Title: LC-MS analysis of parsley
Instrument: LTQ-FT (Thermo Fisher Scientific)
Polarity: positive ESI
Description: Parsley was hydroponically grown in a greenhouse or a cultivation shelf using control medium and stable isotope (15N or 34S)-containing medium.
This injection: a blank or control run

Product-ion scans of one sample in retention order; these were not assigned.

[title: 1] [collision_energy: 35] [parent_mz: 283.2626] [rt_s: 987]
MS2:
265.2404 [9999];
267.0835 [4851];
133.0219 [1935];
247.3035 [1926];
177.0209 [1817];
149.0613 [1199];
195.1285 [1104];
89.0299 [1029];
241.9168 [1016];
239.1095 [868];
268.1257 [845];
134.9836 [751];
191.1893 [654];
109.0413 [505];
251.0439 [466];
241.2449 [458];
219.2700 [432]
//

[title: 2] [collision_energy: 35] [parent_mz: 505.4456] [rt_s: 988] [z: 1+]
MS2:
312.8438 [9999];
371.4388 [2680];
485.2634 [2502];
469.4878 [2500];
463.8191 [2137];
196.8675 [2134];
486.7228 [1821];
311.2798 [1772];
263.1375 [1765];
301.2889 [1592];
447.3339 [1413]
//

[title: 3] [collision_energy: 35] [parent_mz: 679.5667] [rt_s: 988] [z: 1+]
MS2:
640.5113 [9999];
428.5261 [5956];
661.2808 [5639];
371.3121 [4621];
312.0486 [3938]
//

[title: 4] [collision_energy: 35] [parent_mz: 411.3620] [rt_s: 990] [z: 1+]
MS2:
393.3427 [9999];
157.1438 [2566];
253.0531 [2248];
175.0787 [1737];
163.1754 [1551];
369.6972 [1549];
275.1846 [1104];
239.1589 [1045];
383.3581 [1045];
189.0954 [960];
396.9425 [872];
271.0615 [825];
187.2179 [729];
313.2221 [686];
337.9981 [594];
195.1784 [548];
129.0029 [547];
376.1127 [547];
311.2196 [503];
225.2596 [501];
246.1978 [455];
382.1289 [453];
187.9098 [414];
199.0503 [406];
121.1367 [406]
//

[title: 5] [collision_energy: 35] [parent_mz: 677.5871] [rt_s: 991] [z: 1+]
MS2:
293.2569 [9999];
639.0875 [7582];
310.7552 [7104];
427.2612 [7035];
621.7358 [4960];
561.6468 [4953];
663.1247 [4951];
631.5334 [4543]
//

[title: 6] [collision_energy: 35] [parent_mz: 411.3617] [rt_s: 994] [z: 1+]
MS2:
393.4322 [9999];
173.1979 [2656];
370.0320 [2048];
383.2751 [1572];
203.0851 [1507];
369.2968 [1308];
198.9977 [1266];
189.0913 [1193];
227.1456 [1110];
187.1609 [1079];
163.1594 [922];
229.1912 [821];
375.2540 [773];
255.1131 [771];
131.1356 [577];
239.1610 [543];
297.3570 [539];
285.2563 [500];
160.9955 [471];
141.9102 [461];
395.7917 [420]
//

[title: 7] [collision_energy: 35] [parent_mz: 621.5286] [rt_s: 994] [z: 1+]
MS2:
254.9034 [9999];
603.2064 [5146];
371.3081 [4057];
313.2075 [3764];
531.0133 [3239];
465.0119 [2429]
//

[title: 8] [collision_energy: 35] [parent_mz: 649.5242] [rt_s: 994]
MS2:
632.2637 [9999];
425.6683 [4668];
449.0590 [4304];
608.0264 [3974];
337.2330 [3632]
//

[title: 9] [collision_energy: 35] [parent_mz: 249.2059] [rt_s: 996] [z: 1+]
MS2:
173.0390 [9999];
114.9565 [2973];
231.1168 [2290];
100.9632 [731];
236.7560 [561];
116.9837 [527];
223.0314 [456];
207.9617 [428]
//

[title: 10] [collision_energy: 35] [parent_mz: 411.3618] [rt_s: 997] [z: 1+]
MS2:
393.4318 [9999];
369.8929 [5366];
253.1680 [4021];
145.1550 [3857];
395.9431 [2462];
177.0788 [2306];
157.0555 [2197];
213.1120 [1867];
171.1298 [1654];
319.3229 [1515];
173.2210 [1505];
243.3079 [1495];
163.1743 [1442];
175.0826 [1440];
169.0068 [969];
313.2755 [964];
331.2419 [912];
154.8780 [854];
140.8557 [804];
259.1464 [708];
394.1255 [689];
338.9362 [643];
296.2935 [640];
234.9710 [583];
366.1924 [533];
199.2368 [532];
233.1225 [531];
355.8036 [477]
//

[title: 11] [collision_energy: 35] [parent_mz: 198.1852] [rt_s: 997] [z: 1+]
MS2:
82.8959 [9999];
96.9760 [9286];
80.9674 [6269];
107.0149 [6191];
92.9632 [5258];
120.9835 [5239];
68.8846 [4855];
94.9316 [4809];
180.0022 [4594];
110.9986 [4160];
114.0069 [3711];
128.0170 [2680];
99.8633 [2330];
124.9876 [1792];
156.0010 [1520];
85.9883 [1417];
71.8929 [1400];
139.0626 [1356];
66.9040 [1315];
104.9606 [1305];
141.9943 [1081];
135.0522 [1022];
156.9033 [796];
109.9216 [597];
119.0484 [568];
87.8882 [484];
128.9072 [427]
//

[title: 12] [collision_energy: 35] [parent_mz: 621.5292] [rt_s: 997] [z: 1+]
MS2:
255.0646 [9999];
590.3641 [5795];
313.1180 [5009];
383.6566 [4653];
281.1828 [3354];
296.9995 [2035]
//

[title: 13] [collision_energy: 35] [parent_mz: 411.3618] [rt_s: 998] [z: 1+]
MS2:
395.3966 [9999];
279.1974 [832];
353.3500 [805];
297.2630 [770];
190.9162 [765];
341.2480 [589];
255.2668 [577];
385.8208 [557];
315.3351 [552];
221.0825 [490];
339.3888 [461];
273.1667 [444];
219.2005 [412]
//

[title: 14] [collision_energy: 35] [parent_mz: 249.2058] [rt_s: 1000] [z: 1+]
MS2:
173.0009 [9999];
114.9621 [4218];
230.9952 [2230];
116.9400 [1412];
174.8654 [1233];
193.0725 [1052];
203.0154 [1008];
207.8469 [792];
205.0369 [592];
234.0570 [485]
//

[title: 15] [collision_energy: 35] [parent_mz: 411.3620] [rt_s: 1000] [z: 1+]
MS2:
395.4289 [9999];
339.7835 [1014];
187.1760 [886];
371.4131 [743];
201.1363 [625];
269.2913 [621];
385.4375 [585];
377.4535 [547];
178.2164 [477];
213.1701 [464];
323.2385 [440]
//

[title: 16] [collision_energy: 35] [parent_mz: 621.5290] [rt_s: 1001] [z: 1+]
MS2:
603.6974 [9999];
599.0345 [7831];
371.0169 [6215];
313.3653 [5209]
//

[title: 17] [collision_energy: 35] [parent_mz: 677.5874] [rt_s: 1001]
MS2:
427.3221 [9999];
656.6107 [8525];
286.8443 [6357];
369.1321 [5624]
//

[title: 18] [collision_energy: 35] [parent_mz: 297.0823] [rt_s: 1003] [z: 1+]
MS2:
281.1453 [9999];
279.2058 [673]
//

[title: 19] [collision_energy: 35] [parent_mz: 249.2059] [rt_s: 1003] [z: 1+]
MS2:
173.0119 [9999];
114.9634 [3088];
231.0050 [2837];
204.9298 [1371];
116.8777 [771];
191.2472 [434]
//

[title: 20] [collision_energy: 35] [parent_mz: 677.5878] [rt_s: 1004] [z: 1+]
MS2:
368.9149 [9999];
633.1219 [3254];
658.6862 [2376]
//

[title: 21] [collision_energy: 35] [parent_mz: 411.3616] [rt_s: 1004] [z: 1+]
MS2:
283.2668 [9999];
199.1987 [8495];
301.1653 [7782];
366.9720 [6913];
371.7566 [6801];
218.9054 [6572];
159.0004 [6249];
293.0182 [5849];
272.1914 [5781];
175.0444 [5771];
370.3334 [5395];
323.2129 [5366];
286.3207 [5000];
328.2441 [4995];
274.9766 [4992];
299.3356 [4606];
243.3033 [4597];
134.9392 [3816];
227.1878 [3816];
135.8686 [3811];
325.2872 [3811];
353.0154 [3034]
//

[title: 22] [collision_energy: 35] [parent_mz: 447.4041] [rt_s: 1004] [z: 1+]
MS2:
255.1375 [9999];
313.1776 [6708];
411.8047 [6513];
387.1927 [5595];
251.2590 [4797];
430.4927 [4077];
407.1981 [3149];
267.0427 [2917];
415.3557 [2254];
253.3005 [2250];
401.6722 [2235];
375.4072 [2232];
365.7022 [2231];
391.8918 [1767]
//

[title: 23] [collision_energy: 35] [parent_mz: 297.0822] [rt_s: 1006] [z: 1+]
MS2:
281.0619 [9999];
279.2206 [678]
//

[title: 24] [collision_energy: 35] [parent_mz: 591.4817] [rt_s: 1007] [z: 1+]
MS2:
309.4277 [9999];
340.8579 [2168];
265.3054 [1487];
573.4547 [882]
//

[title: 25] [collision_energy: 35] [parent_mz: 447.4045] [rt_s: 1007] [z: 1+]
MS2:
429.3583 [9999];
313.2036 [4628];
255.0134 [3652];
425.3059 [2013];
438.2058 [1575];
275.2967 [1215];
406.0265 [1139];
371.3322 [864];
323.3153 [862]
//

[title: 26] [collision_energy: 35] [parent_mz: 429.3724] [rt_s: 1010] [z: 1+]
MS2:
411.3959 [9999];
393.3734 [3423];
175.0291 [855];
229.1903 [788];
387.9271 [676];
149.0499 [660];
401.2490 [628];
313.1720 [610];
211.1447 [582];
369.2743 [581];
217.2231 [568];
235.2481 [565];
341.2294 [560];
295.1318 [454];
179.0842 [431];
182.1933 [430];
412.4946 [410]
//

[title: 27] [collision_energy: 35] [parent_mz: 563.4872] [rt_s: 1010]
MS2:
255.0904 [9999];
313.1897 [8432];
545.3902 [5683];
527.7931 [3859];
237.1262 [3203];
535.3268 [2208];
309.3479 [1808];
233.0257 [1805];
209.1309 [1788];
176.0079 [1676];
499.0717 [1675];
504.6050 [1673];
194.2115 [1008]
//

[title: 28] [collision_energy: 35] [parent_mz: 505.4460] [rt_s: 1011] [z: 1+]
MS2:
255.0928 [9999];
488.4103 [6240];
313.1853 [6235];
487.5628 [6039];
251.2691 [4389];
371.0512 [3361];
176.0950 [2881];
496.0177 [2639]
//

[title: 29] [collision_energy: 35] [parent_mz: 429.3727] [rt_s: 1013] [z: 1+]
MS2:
411.3383 [9999];
341.2145 [1157];
160.8680 [1087];
177.1291 [713];
289.1126 [687];
271.1509 [601];
371.3731 [562];
193.0549 [557];
331.3304 [537];
383.4319 [506];
199.1090 [438];
247.2933 [407]
//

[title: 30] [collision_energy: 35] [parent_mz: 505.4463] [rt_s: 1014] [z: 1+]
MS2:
313.1113 [9999];
486.7884 [3259];
195.1100 [1711];
477.4933 [1431];
464.0616 [1257];
359.6910 [1210];
485.2716 [1129];
357.6660 [1067];
411.2631 [851];
335.9933 [848];
442.2068 [773];
255.1640 [709];
475.0934 [704]
//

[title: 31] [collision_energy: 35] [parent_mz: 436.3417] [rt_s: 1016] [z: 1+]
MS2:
391.0992 [9999];
417.9417 [460]
//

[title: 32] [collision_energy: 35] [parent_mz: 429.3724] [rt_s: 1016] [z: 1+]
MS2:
393.4812 [9999];
410.6811 [4995];
271.2137 [2639];
289.2354 [2191];
401.2304 [1979];
345.0623 [1852];
193.1201 [1704];
235.1911 [1693];
387.6684 [1681];
249.0823 [1617];
217.0890 [1537];
341.3596 [1535];
257.3091 [1488];
383.2491 [1208];
165.0746 [1200];
213.1419 [1135];
296.8039 [1129];
246.8972 [1062];
298.9703 [1061];
221.1895 [1061];
231.2184 [1051];
269.1633 [845];
265.2241 [770];
267.2525 [699];
208.9146 [699];
349.1886 [699];
383.9452 [626]
//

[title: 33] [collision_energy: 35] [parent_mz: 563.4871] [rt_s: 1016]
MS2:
545.8885 [9999];
456.9236 [8080];
313.1745 [6962];
281.2927 [5483];
370.1160 [5483];
516.8356 [5117];
545.2042 [4355];
505.4485 [3982];
428.3393 [3610]
//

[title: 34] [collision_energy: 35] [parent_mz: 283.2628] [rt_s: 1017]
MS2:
265.3062 [9999];
267.0265 [7699];
133.0189 [3264];
176.8858 [2715];
247.3122 [2507];
242.0900 [1114];
89.0004 [1101];
94.9614 [975];
239.0433 [948];
135.0379 [630];
268.0866 [619];
213.0794 [577];
151.0876 [558];
149.0661 [532];
241.3037 [493];
121.0681 [437]
//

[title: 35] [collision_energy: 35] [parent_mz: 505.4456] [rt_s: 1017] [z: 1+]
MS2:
254.9620 [9999];
473.0523 [8583];
313.2977 [5375];
311.2861 [5336];
182.0880 [3283];
385.3902 [2800];
477.3669 [2795];
487.2932 [2536];
392.2447 [2076];
372.1797 [1833]
//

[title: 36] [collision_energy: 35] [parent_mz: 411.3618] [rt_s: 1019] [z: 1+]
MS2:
199.1472 [9999];
369.6548 [9574];
161.0469 [9037];
215.1992 [8442];
157.0938 [7128];
180.8845 [5864];
145.1026 [5278];
271.1261 [5214];
229.2319 [5180];
285.1989 [4951];
216.9437 [4641];
275.2462 [4631];
392.6928 [4338];
159.0162 [4323];
175.1423 [4321];
353.6893 [3379];
396.0185 [3374];
307.1542 [3371];
183.0650 [3369];
268.8423 [3071];
283.1812 [3071];
203.2329 [3051];
383.4425 [2741];
394.7818 [2739];
122.8975 [2734];
136.9655 [2416];
163.0382 [2098]
//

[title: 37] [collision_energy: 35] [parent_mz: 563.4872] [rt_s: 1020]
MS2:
313.2640 [9999];
254.8177 [7441];
505.3123 [5932];
349.2728 [3418];
423.1571 [2683];
521.9087 [2500];
519.7731 [2323];
234.2803 [1946];
523.8535 [1933];
370.3583 [1766]
//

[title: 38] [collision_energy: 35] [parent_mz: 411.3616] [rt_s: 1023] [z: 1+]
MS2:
163.1529 [9999];
383.4254 [9931];
387.3116 [6948];
175.1898 [6923];
370.2636 [6879];
253.0650 [6757];
243.2488 [5829];
395.8355 [3996];
155.0739 [3569];
144.9771 [3564];
227.2824 [3344];
236.9175 [3142];
130.8366 [2712];
310.2585 [2712];
128.0322 [2707];
275.2935 [2702];
229.2179 [2485];
188.8530 [2282];
211.2413 [2282];
351.2657 [2073];
165.1590 [2069];
365.8559 [1857];
329.3253 [1633]
//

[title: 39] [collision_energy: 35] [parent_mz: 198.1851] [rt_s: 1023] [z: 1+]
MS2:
96.9718 [9999];
82.9746 [9389];
68.9336 [4912];
81.0148 [4597];
99.9339 [4340];
95.0199 [4321];
106.9652 [3205];
179.9893 [3037];
121.0278 [2988];
92.9777 [2978];
156.9337 [2326];
113.9815 [2318];
156.0836 [1842];
124.9570 [1783];
85.9053 [1629];
110.9750 [1520];
78.9633 [1382];
72.0448 [1308];
123.0890 [1083];
142.0246 [980];
108.9888 [940];
139.0898 [860];
105.9106 [757];
95.9480 [684];
70.8886 [633];
104.9960 [616];
135.1776 [612];
136.9136 [559]
//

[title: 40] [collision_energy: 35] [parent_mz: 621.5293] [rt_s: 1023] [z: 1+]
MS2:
603.6461 [9999];
602.5657 [8608];
309.3121 [7265];
255.1606 [6450];
313.1974 [6430];
580.6866 [5209];
291.2632 [4467]
//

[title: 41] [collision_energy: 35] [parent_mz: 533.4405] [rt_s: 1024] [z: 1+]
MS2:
370.8967 [9999];
384.9343 [9270];
512.1888 [7064];
473.1940 [4867]
//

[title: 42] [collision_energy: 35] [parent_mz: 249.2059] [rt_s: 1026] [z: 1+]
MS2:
172.9313 [9999];
114.9658 [2776];
231.1019 [1533];
116.8505 [1056];
203.0666 [651];
193.1890 [614];
205.1320 [480];
208.0546 [467];
171.0676 [402]
//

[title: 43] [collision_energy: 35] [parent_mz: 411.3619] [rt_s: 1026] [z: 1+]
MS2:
393.3965 [9999];
241.1952 [2109];
281.3295 [1561];
271.1686 [1466];
149.1015 [1310];
310.3124 [1083];
351.1336 [1082];
121.1531 [995];
156.9871 [981];
365.2108 [909];
400.9016 [818];
273.2546 [739];
188.9366 [734];
369.9175 [691];
146.9892 [652];
370.8322 [558];
158.9403 [558];
213.1529 [558];
184.9603 [556];
257.2500 [515];
383.3469 [515];
141.8141 [514];
135.0709 [514];
177.0217 [514];
275.1731 [473];
348.9392 [426];
299.3647 [425];
270.1208 [425]
//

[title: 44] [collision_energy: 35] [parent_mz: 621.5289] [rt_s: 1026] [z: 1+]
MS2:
313.3902 [9999];
585.7096 [7094];
602.9897 [6098];
594.1562 [5688];
525.2264 [4694];
348.9454 [4687];
255.1469 [4348];
371.4584 [3996];
580.7238 [3330]
//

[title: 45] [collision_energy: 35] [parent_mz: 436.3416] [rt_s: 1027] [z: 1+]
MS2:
392.1497 [9999];
419.5153 [3899];
391.1049 [2712];
421.4009 [1656];
327.0929 [769];
187.2301 [724];
408.3834 [721];
427.7803 [528];
395.6895 [526];
320.2947 [475]
//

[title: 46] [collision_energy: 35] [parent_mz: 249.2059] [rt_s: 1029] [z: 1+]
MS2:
173.0348 [9999];
114.8684 [3310];
230.9941 [1367];
205.0312 [826];
116.8966 [798];
100.9931 [756];
207.8263 [530]
//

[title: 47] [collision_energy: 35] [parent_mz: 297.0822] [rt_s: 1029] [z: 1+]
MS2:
281.0716 [9999];
279.1541 [846]
//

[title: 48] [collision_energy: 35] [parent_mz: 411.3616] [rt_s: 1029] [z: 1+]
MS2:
297.2176 [9999];
219.2608 [6035];
159.0302 [5400];
283.2947 [5082];
301.1676 [4689];
163.0770 [4399];
371.9552 [4336];
201.2021 [3698];
120.9730 [3554];
146.9677 [3498];
342.0846 [3208];
388.1323 [3188];
200.2583 [2695];
343.3547 [2353];
255.3057 [2350];
287.2219 [2350];
383.4648 [2328];
122.8301 [2181];
336.7249 [2178];
137.0938 [2005];
344.9505 [2004];
359.6754 [1847];
371.0930 [1846];
269.1354 [1680];
173.0628 [1661];
190.8473 [1661];
265.2237 [1660];
294.9930 [1505]
//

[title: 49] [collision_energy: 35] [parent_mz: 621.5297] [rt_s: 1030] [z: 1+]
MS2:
313.1105 [9999];
339.1157 [5248];
557.3074 [3457];
515.8029 [2971];
570.6916 [2734]
//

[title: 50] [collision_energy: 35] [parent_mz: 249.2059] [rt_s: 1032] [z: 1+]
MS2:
173.0029 [9999];
114.9058 [3986];
230.9716 [1557];
117.0319 [1048];
175.0007 [1022];
207.9729 [569];
205.2030 [478];
221.1412 [474];
122.9444 [444]
//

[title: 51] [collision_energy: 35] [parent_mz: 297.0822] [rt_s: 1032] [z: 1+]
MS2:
281.1736 [9999];
279.1373 [680]
//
